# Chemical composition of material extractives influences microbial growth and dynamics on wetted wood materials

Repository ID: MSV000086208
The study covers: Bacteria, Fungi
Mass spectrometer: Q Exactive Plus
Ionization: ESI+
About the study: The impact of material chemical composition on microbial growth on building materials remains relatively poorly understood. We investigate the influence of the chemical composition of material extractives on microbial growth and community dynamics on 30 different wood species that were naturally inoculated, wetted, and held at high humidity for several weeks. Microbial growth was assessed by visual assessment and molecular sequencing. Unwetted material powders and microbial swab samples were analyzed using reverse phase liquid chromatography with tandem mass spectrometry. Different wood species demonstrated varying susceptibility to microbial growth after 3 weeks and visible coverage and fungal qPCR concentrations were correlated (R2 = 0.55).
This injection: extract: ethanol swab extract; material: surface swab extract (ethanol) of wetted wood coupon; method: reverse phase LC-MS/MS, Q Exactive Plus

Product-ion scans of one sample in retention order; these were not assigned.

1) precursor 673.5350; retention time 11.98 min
75.026 100.0
89.042 3.7
93.037 7.0
117.073 29.4
286.219 19.3
304.229 11.5
328.266 8.3

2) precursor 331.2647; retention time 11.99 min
75.026 49.5
76.025 32.5
76.029 7.7
77.023 100.0
91.054 19.6
98.984 7.3
119.070 5.5
149.024 8.7
149.060 8.2
288.218 7.2

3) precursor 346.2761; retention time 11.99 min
75.026 100.0
76.025 3.0
93.036 5.7
117.073 12.7
230.211 3.4
242.229 4.7
286.219 61.1
287.221 9.8
304.229 16.6
305.231 2.4

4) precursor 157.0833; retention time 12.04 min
75.026 13.2
102.091 2.5
115.964 12.0
157.083 100.0

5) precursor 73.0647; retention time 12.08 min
52.661 43.3
55.426 40.8
56.050 49.4
57.290 43.5
73.065 100.0

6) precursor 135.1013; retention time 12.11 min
73.065 100.0
74.068 3.4
89.060 20.4

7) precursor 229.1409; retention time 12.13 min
73.052 2.5
107.949 2.6
187.225 14.8
229.141 100.0

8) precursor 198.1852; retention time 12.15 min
72.875 4.6
74.096 22.8
81.070 6.6
95.085 7.1
115.964 34.4
157.083 100.0
158.154 10.2
167.205 5.7
191.176 5.9
198.185 13.3

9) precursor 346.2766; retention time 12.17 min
75.026 100.0
89.041 3.5
93.036 9.4
117.073 14.2
230.211 4.0
242.229 5.2
286.219 55.9
287.221 7.9
304.230 28.2
305.232 3.3

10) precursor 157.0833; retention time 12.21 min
60.033 1.8
83.876 2.8
102.091 2.6
115.964 3.2
157.084 100.0

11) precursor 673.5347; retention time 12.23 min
75.026 100.0
93.036 6.5
117.073 28.7
286.219 22.3
304.230 9.4
328.266 7.2

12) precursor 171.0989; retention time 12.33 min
72.044 5.9
89.071 10.8
157.921 7.2
171.099 100.0
